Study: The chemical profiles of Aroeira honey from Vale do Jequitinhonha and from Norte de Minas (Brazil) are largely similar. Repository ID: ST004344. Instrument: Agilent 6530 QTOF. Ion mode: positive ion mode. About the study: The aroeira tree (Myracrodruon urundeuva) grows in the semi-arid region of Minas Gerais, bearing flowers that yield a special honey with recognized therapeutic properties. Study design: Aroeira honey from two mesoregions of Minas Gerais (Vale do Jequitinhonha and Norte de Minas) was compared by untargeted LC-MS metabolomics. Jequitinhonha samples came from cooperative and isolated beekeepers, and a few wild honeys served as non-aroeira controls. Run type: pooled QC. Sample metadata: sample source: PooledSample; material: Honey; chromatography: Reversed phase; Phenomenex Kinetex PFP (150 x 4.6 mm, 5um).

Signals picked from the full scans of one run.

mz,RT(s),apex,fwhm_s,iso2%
136.063,70,1.2e3,5,-
111.044,71,1.5e3,14,-
250.087,72,1.6e3,14,-
391.284,72,4.8e3,53,-
118.086,72,2.5e3,54,-
419.317,72,2.0e3,15,-
338.342,72,1.8e3,8,-
129.055,73,1.5e3,12,-
124.937,73,1.2e3,6,-
167.034,74,2.1e3,22,-
309.124,74,1.7e3,44,-
114.067,75,1.4e3,6,-
124.040,75,1.3e3,7,-
125.927,75,1.1e3,3,-
122.944,75,1.3e3,7,-
113.061,75,1.1e3,8,-
107.086,75,1.1e3,4,-
279.159,76,2.9e3,20,-
105.034,76,1.7e3,21,-
161.060,76,3.6e3,29,-
392.287,76,1.4e3,18,-
161.095,76,1.3e3,7,-
315.155,76,1.3e3,4,-
181.982,76,1.2e3,3,-
271.204,76,1.2e3,11,-
105.071,76,1.1e3,5,-
179.071,77,1.7e3,18,-
273.221,77,1.2e3,6,-
218.934,77,1.1e3,13,-
273.184,77,1.6e3,12,-
220.926,77,1.4e3,4,-
297.241,77,1.2e3,8,-
297.238,78,1.4e3,9,-
133.065,78,1.2e3,13,-
132.004,78,1.4e3,20,-
371.315,79,1.4e3,23,-
414.270,79,1.2e3,10,-
441.803,79,1.1e3,42,-
168.950,81,1.4e3,20,-
241.944,81,1.9e3,21,-
338.344,81,1.2e3,7,-
193.930,81,1.1e3,9,-
311.140,82,1.4e3,18,-
240.942,82,2.8e3,64,-
110.071,82,1.9e3,30,-
142.949,82,1.3e3,18,-
382.148,83,2.2e3,29,-
122.097,84,3.7e3,3,-
109.944,84,1.6e3,3,-
125.928,84,1.4e3,3,-
107.070,85,1.7e3,3,-
181.985,85,1.1e3,10,-
353.303,85,1.1e3,16,-
302.145,85,4.4e3,4,-
315.159,86,1.1e3,9,-
273.187,86,1.7e3,6,-
109.102,86,1.5e3,18,-
218.931,86,1.5e3,27,-
122.947,86,1.3e3,15,-
100.932,87,1.7e3,7,-
154.975,87,1.3e3,15,-
271.260,87,1.1e3,7,-
102.944,88,1.2e3,19,-
250.880,88,1.1e3,9,-
114.066,89,1.5e3,33,-
273.181,89,1.0e3,4,-
111.045,89,1.8e3,8,-
216.941,90,1.1e3,42,-
341.268,91,1.1e3,25,-
392.288,91,1.2e3,27,-
124.935,92,1.2e3,7,-
122.096,92,3.5e3,3,-
104.009,92,3.0e3,35,-
109.944,92,2.0e3,3,-
125.928,92,1.7e3,4,-
297.242,92,1.6e3,12,-
353.302,92,1.1e3,4,-
132.102,93,1.4e3,18,-
303.145,93,1.1e3,4,-
141.003,93,2.7e3,63,-
297.238,93,1.4e3,4,-
315.154,93,1.2e3,7,-
245.078,93,1.2e3,6,-
255.268,93,1.1e3,6,-
250.882,93,1.1e3,12,-
179.070,94,1.6e3,34,-
234.907,94,1.4e3,23,-
124.963,94,1.4e3,24,-
329.173,94,1.6e3,14,-
110.009,95,1.3e3,9,-
108.940,95,1.2e3,5,-
338.341,96,1.5e3,9,-
943.990,97,1.1e3,8,-
111.045,97,1.3e3,16,-
129.055,97,1.3e3,16,-
113.000,99,1.1e3,20,-
193.931,99,1.8e3,8,-
382.148,100,1.6e3,30,-
122.946,100,1.3e3,7,-
341.264,100,1.3e3,10,-
142.906,100,1.1e3,9,-
104.958,100,1.1e3,7,-
122.968,101,2.6e3,46,-
125.928,101,2.1e3,4,-
142.948,101,1.4e3,15,-
188.880,101,1.2e3,29,-
122.097,101,3.2e3,3,-
109.943,101,1.6e3,6,-
315.158,101,1.5e3,5,-
353.302,101,1.2e3,6,-
297.240,102,1.6e3,7,-
151.029,102,1.2e3,5,-
234.149,102,3.1e3,55,-
207.032,103,1.1e3,6,-
135.080,103,1.5e3,5,-
124.965,104,1.5e3,4,-
234.910,104,1.1e3,4,-
331.318,104,1.1e3,19,-
273.185,105,1.6e3,28,-
122.947,105,1.8e3,17,-
132.004,105,1.7e3,36,-
232.134,106,3.9e3,64,-
198.931,106,1.6e3,16,-
140.956,109,4.2e3,55,-
122.097,109,2.9e3,3,-
109.943,109,1.7e3,4,-
150.112,109,1.6e3,47,-
149.060,109,2.1e3,12,-
126.987,110,1.2e3,32,-
154.976,110,1.7e3,33,-
255.270,110,1.1e3,4,-
220.925,111,1.6e3,4,-
124.963,111,1.4e3,8,-
193.928,111,1.3e3,6,-
152.979,111,2.0e3,29,-
168.950,112,1.7e3,29,-
234.906,113,1.6e3,9,-
100.958,113,1.4e3,8,-
110.071,113,1.4e3,15,-
106.972,114,2.3e3,22,-
338.343,114,1.4e3,10,-
142.951,114,1.3e3,5,-
122.096,114,2.4e3,3,-
109.944,114,2.1e3,4,-
125.928,114,1.4e3,3,-
234.909,115,1.4e3,7,-
250.880,115,1.1e3,9,-
142.948,116,1.7e3,7,-
250.882,116,1.1e3,5,-
273.187,117,1.3e3,7,-
134.942,117,1.2e3,8,-
141.959,117,1.1e3,23,-
441.801,117,1.2e3,15,-
106.992,117,1.1e3,9,-
138.964,118,4.4e3,50,-
244.942,118,1.9e3,64,-
150.113,119,1.3e3,21,-
193.930,120,2.0e3,18,-
112.956,120,1.5e3,21,-
341.265,120,1.1e3,3,-
241.944,121,2.4e3,58,-
175.920,121,2.0e3,13,-
429.241,121,1.2e3,26,-
181.983,121,1.2e3,8,-
122.944,122,1.3e3,7,-
113.963,122,2.1e3,5,-
152.905,122,1.8e3,4,-
122.097,123,3.7e3,3,-
122.964,123,2.3e3,3,-
109.944,123,1.9e3,4,-
125.926,123,1.7e3,3,-
297.240,123,1.5e3,8,-
273.185,123,1.3e3,12,-
109.101,124,1.1e3,8,-
218.931,125,2.2e3,10,-
315.156,125,1.2e3,8,-
122.950,125,2.5e3,8,-
103.944,125,1.8e3,5,-
192.936,125,1.6e3,6,-
146.933,125,1.4e3,5,-
163.976,125,1.1e3,4,-
161.980,126,4.8e3,5,-
101.977,126,4.6e3,4,-
100.956,126,2.2e3,8,-
194.929,126,1.9e3,4,-
213.960,126,1.9e3,3,-
116.995,126,1.7e3,4,-
110.959,126,1.6e3,2,-
176.963,126,1.5e3,3,-
145.013,126,1.5e3,4,-
329.174,126,1.4e3,6,-
112.955,126,1.2e3,10,-
112.972,126,4.9e3,4,-
143.970,126,4.2e3,5,-
108.963,126,4.1e3,3,-
173.935,126,3.5e3,3,-
214.916,126,3.3e3,4,-
143.055,126,3.0e3,3,-
174.966,126,2.0e3,4,-
128.023,126,1.9e3,3,-
347.135,126,1.8e3,4,-
162.906,126,1.5e3,4,-
236.930,126,1.4e3,4,-
176.930,126,1.3e3,3,-
140.914,126,1.2e3,5,-
164.900,126,1.2e3,7,-
162.980,126,1.1e3,7,-
226.902,126,1.1e3,4,-
104.940,127,2.8e3,5,-
393.297,127,2.4e3,12,-
441.296,127,1.5e3,5,-
250.910,127,1.3e3,5,-
114.971,127,1.2e3,7,-
250.087,127,1.2e3,25,-
154.972,127,1.1e3,4,-
150.947,127,1.1e3,7,-
172.873,127,3.3e3,3,-
146.959,127,3.2e3,4,-
181.903,127,2.6e3,4,-
116.931,127,1.5e3,21,-
167.894,127,1.4e3,3,-
224.908,127,1.4e3,5,-
148.951,127,1.3e3,6,-
216.866,128,1.3e3,3,-
138.965,128,4.0e3,8,-
179.070,128,1.2e3,11,-
234.873,129,1.3e3,7,-
152.903,130,2.4e3,6,-
134.893,130,2.3e3,5,-
154.976,130,1.7e3,5,-
124.965,130,1.2e3,7,-
392.290,130,1.1e3,8,-
122.968,130,2.0e3,8,-
168.951,130,1.5e3,5,-
198.931,130,1.2e3,5,-
110.072,130,1.2e3,5,-
118.086,131,1.6e3,5,-
220.924,131,1.5e3,5,-
311.140,131,1.4e3,11,-
110.070,131,1.2e3,3,-
353.302,131,1.2e3,14,-
309.124,131,1.2e3,15,-
140.958,131,3.3e3,7,-
175.920,131,1.5e3,5,-
382.146,131,1.5e3,5,-
113.963,131,1.4e3,3,-
174.127,131,1.2e3,2,-
274.140,133,2.5e3,3,-
130.008,133,1.3e3,3,-
238.120,133,1.3e3,3,-
430.244,133,4.0e3,7,-
409.271,133,3.0e3,7,-
457.272,133,2.1e3,7,-
579.366,133,1.1e3,2,-
106.066,134,4.0e3,5,-
122.097,134,3.0e3,4,-
196.877,134,2.1e3,4,-
369.279,134,1.4e3,8,-
319.117,134,1.2e3,3,-
264.845,134,3.7e3,3,-
266.843,134,2.6e3,3,-
320.870,134,1.2e3,3,-
292.846,135,4.2e3,2,-
336.843,135,2.8e3,4,-
208.884,135,2.3e3,3,-
442.797,135,2.2e3,2,-
432.772,135,1.9e3,3,-
276.871,135,1.8e3,3,-
526.758,135,1.7e3,2,-
190.913,135,1.4e3,3,-
532.707,135,1.3e3,2,-
518.730,135,1.2e3,3,-
326.815,135,1.1e3,3,-
280.819,135,4.5e3,3,-
282.816,135,2.9e3,3,-
214.850,135,2.1e3,4,-
272.787,135,1.1e3,3,-
960.969,136,2.4e3,6,-
431.239,136,1.5e3,4,-
431.243,137,1.8e3,7,-
202.070,137,2.4e3,2,-
180.088,137,1.1e3,4,-
246.095,138,3.7e3,3,-
175.120,138,2.4e3,5,-
356.084,138,1.8e3,6,-
176.091,138,4.4e3,4,-
190.097,138,3.4e3,3,-
140.956,138,2.9e3,5,-
141.003,138,1.6e3,3,-
349.162,138,1.6e3,3,-
289.108,138,1.1e3,3,-
224.113,139,4.0e3,4,-
307.121,139,3.1e3,6,-
236.113,139,2.3e3,4,-
356.087,139,2.0e3,4,-
198.934,139,1.2e3,4,-
113.964,139,1.2e3,6,-
128.071,139,1.2e3,6,-
152.980,139,1.1e3,5,-
256.130,139,4.3e3,8,-
312.130,139,3.5e3,4,-
120.953,139,2.8e3,6,-
170.084,139,2.5e3,3,-
166.959,139,1.6e3,6,-
134.893,139,1.6e3,4,-
276.106,139,1.5e3,4,-
125.034,139,1.5e3,7,-
128.951,139,1.3e3,5,-
193.928,139,1.1e3,6,-
156.076,140,4.6e3,8,-
138.964,140,2.5e3,7,-
152.903,140,1.9e3,5,-
272.122,140,1.6e3,4,-
175.919,140,1.1e3,5,-
131.930,140,2.5e3,6,-
189.161,140,1.5e3,4,-
110.008,140,1.3e3,5,-
347.086,140,1.2e3,3,-
283.111,141,1.9e3,9,-
122.060,141,1.6e3,8,-
391.284,141,1.3e3,6,-
137.964,141,1.0e3,6,-
316.995,141,4.6e3,4,-
122.096,141,4.2e3,3,-
118.086,141,2.1e3,7,-
142.948,141,1.1e3,6,-
301.017,142,3.9e3,3,-
251.035,142,3.3e3,2,-
413.267,142,2.4e3,8,-
280.996,142,2.3e3,3,-
225.035,142,2.2e3,3,-
249.046,142,2.2e3,3,-
229.119,142,2.0e3,5,-
109.943,142,1.7e3,3,-
170.082,142,1.6e3,8,-
303.007,142,1.6e3,3,-
390.188,142,1.5e3,3,-
141.001,142,1.4e3,3,-
247.129,142,4.5e3,4,-
338.145,142,4.3e3,6,-
445.086,142,4.2e3,2,-
332.967,142,3.5e3,3,-
169.007,142,3.3e3,5,-
368.156,142,2.7e3,6,-
218.103,142,2.4e3,4,-
124.991,142,2.2e3,8,-
405.098,142,2.1e3,4,-
404.094,142,1.9e3,5,-
124.086,142,1.9e3,7,-
386.165,142,1.7e3,6,-
236.109,142,1.5e3,8,-
100.932,142,1.3e3,8,-
158.085,142,1.2e3,3,-
213.089,142,1.1e3,4,-
497.057,143,4.4e3,4,-
451.031,143,3.5e3,3,-
190.102,143,3.5e3,3,-
279.040,143,3.4e3,3,-
150.112,143,3.4e3,4,-
488.197,143,2.6e3,3,-
130.992,143,2.3e3,3,-
132.102,143,2.3e3,3,-
231.098,143,1.9e3,5,-
462.170,143,1.7e3,7,-
351.214,143,1.6e3,5,-
410.167,143,1.5e3,4,-
445.797,143,1.5e3,6,-
398.164,143,1.5e3,5,-
453.029,143,1.5e3,4,-
239.124,143,1.4e3,5,-
114.092,143,1.4e3,4,-
239.015,143,1.3e3,4,-
138.055,143,1.1e3,6,-
255.101,143,1.1e3,2,-
279.158,143,1.1e3,8,-
363.176,143,4.4e3,3,-
428.179,143,4.3e3,3,-
414.161,143,3.7e3,5,-
174.077,143,3.1e3,3,-
272.964,143,3.0e3,3,-
274.091,143,3.0e3,5,-
470.186,143,2.7e3,5,-
508.164,143,2.7e3,3,-
290.080,143,2.5e3,4,-
126.948,143,2.4e3,3,-
307.011,143,2.4e3,4,-
320.137,143,2.3e3,8,-
458.186,143,2.3e3,4,-
171.022,143,2.2e3,2,-
169.025,143,2.2e3,5,-
471.186,143,2.0e3,4,-
314.134,143,1.9e3,3,-
199.036,143,1.8e3,4,-
348.129,143,1.7e3,9,-
340.118,143,1.6e3,4,-
140.022,143,1.4e3,5,-
481.198,143,1.4e3,4,-
144.101,143,1.3e3,5,-
432.168,143,1.3e3,3,-
442.191,143,1.3e3,2,-
